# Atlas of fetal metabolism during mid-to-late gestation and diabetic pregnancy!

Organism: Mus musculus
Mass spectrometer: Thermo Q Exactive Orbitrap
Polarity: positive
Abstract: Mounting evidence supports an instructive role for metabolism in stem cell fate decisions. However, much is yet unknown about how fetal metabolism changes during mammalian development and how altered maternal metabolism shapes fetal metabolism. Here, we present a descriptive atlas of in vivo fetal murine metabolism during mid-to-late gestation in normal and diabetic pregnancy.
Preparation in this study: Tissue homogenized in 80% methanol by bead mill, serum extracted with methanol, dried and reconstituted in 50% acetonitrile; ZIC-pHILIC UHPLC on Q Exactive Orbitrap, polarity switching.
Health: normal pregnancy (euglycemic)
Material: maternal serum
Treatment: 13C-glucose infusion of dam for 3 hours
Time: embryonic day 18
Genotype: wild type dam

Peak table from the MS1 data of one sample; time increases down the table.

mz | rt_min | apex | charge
814.223 | 5.47 | 4.5e4 | -
104.042 | 5.47 | 4.1e4 | -
359.183 | 5.47 | 3.9e4 | -
642.150 | 5.47 | 3.3e4 | -
276.154 | 5.47 | 3.3e4 | -
145.097 | 5.47 | 3.0e4 | -
461.033 | 5.47 | 3.0e4 | -
130.061 | 5.47 | 3.0e4 | -
217.154 | 5.47 | 3.0e4 | -
587.017 | 5.47 | 2.6e4 | -
185.164 | 5.47 | 2.6e4 | -
508.043 | 5.47 | 2.3e4 | -
639.093 | 5.47 | 2.1e4 | -
282.118 | 5.52 | 2.3e5 | 1
396.107 | 5.52 | 2.2e5 | -
182.102 | 5.52 | 1.6e5 | -
212.129 | 5.52 | 1.6e5 | -
212.084 | 5.52 | 1.5e5 | -
445.059 | 5.52 | 1.3e5 | -
422.103 | 5.52 | 1.3e5 | 1
259.052 | 5.52 | 8.8e4 | -
518.174 | 5.52 | 8.4e4 | -
529.216 | 5.52 | 8.2e4 | -
158.044 | 5.52 | 7.4e4 | -
166.107 | 5.52 | 5.2e4 | -
490.183 | 5.52 | 4.7e4 | -
212.081 | 5.52 | 4.7e4 | -
450.094 | 5.52 | 3.5e4 | -
172.096 | 5.52 | 3.4e4 | -
246.133 | 5.52 | 2.7e4 | -
266.122 | 5.52 | 2.5e4 | -
605.027 | 5.52 | 2.1e4 | -
286.075 | 5.52 | 2.0e4 | -
619.182 | 5.52 | 1.8e4 | -
118.119 | 5.57 | 2.3e5 | 1
356.216 | 5.57 | 1.8e5 | 1
212.086 | 5.57 | 1.4e5 | -
292.149 | 5.57 | 1.2e5 | 1
282.153 | 5.57 | 8.4e4 | -
339.175 | 5.57 | 6.8e4 | -
130.102 | 5.57 | 5.4e4 | -
212.074 | 5.57 | 4.9e4 | -
500.080 | 5.57 | 4.9e4 | -
130.046 | 5.57 | 4.9e4 | -
170.033 | 5.57 | 4.6e4 | -
421.107 | 5.57 | 3.3e4 | -
318.072 | 5.57 | 3.2e4 | -
667.085 | 5.57 | 3.1e4 | -
193.133 | 5.57 | 2.1e4 | -
183.101 | 5.57 | 1.8e4 | -
497.200 | 5.57 | 1.8e4 | -
72.088 | 5.57 | 1.6e4 | -
118.073 | 5.62 | 3.6e5 | 1
118.053 | 5.62 | 3.1e5 | -
118.090 | 5.62 | 2.4e5 | -
124.087 | 5.62 | 1.9e5 | -
118.095 | 5.62 | 1.2e5 | -
118.092 | 5.62 | 1.1e5 | -
130.159 | 5.62 | 8.4e4 | -
130.071 | 5.62 | 5.7e4 | -
731.258 | 5.62 | 5.4e4 | 1
118.104 | 5.62 | 5.2e4 | -
170.069 | 5.62 | 4.4e4 | -
304.149 | 5.62 | 3.6e4 | -
104.059 | 5.62 | 3.0e4 | -
467.102 | 5.62 | 2.9e4 | -
538.094 | 5.62 | 2.8e4 | -
552.156 | 5.62 | 2.5e4 | -
368.216 | 5.62 | 2.4e4 | -
187.057 | 5.62 | 2.4e4 | -
500.294 | 5.62 | 2.4e4 | -
763.395 | 5.62 | 2.1e4 | -
81.045 | 5.62 | 2.1e4 | -
341.172 | 5.67 | 2.6e5 | 1
212.062 | 5.67 | 1.3e5 | -
164.073 | 5.67 | 9.0e4 | -
245.015 | 5.67 | 7.7e4 | -
84.081 | 5.67 | 7.3e4 | -
245.076 | 5.67 | 6.3e4 | -
272.088 | 5.67 | 5.5e4 | -
212.117 | 5.67 | 5.4e4 | -
295.077 | 5.67 | 5.3e4 | -
187.107 | 5.67 | 5.1e4 | -
404.983 | 5.67 | 4.1e4 | -
352.169 | 5.67 | 3.9e4 | -
196.063 | 5.67 | 3.2e4 | -
351.174 | 5.67 | 3.1e4 | -
147.047 | 5.67 | 2.9e4 | -
116.143 | 5.67 | 2.7e4 | -
174.058 | 5.67 | 2.3e4 | -
362.154 | 5.67 | 2.2e4 | -
170.035 | 5.67 | 2.2e4 | -
456.102 | 5.67 | 2.0e4 | -
118.081 | 5.72 | 2.4e5 | -
194.102 | 5.72 | 1.4e5 | -
212.174 | 5.72 | 7.1e4 | -
171.089 | 5.72 | 6.6e4 | -
657.200 | 5.72 | 6.4e4 | -
745.252 | 5.72 | 6.2e4 | 1
155.010 | 5.72 | 4.9e4 | -
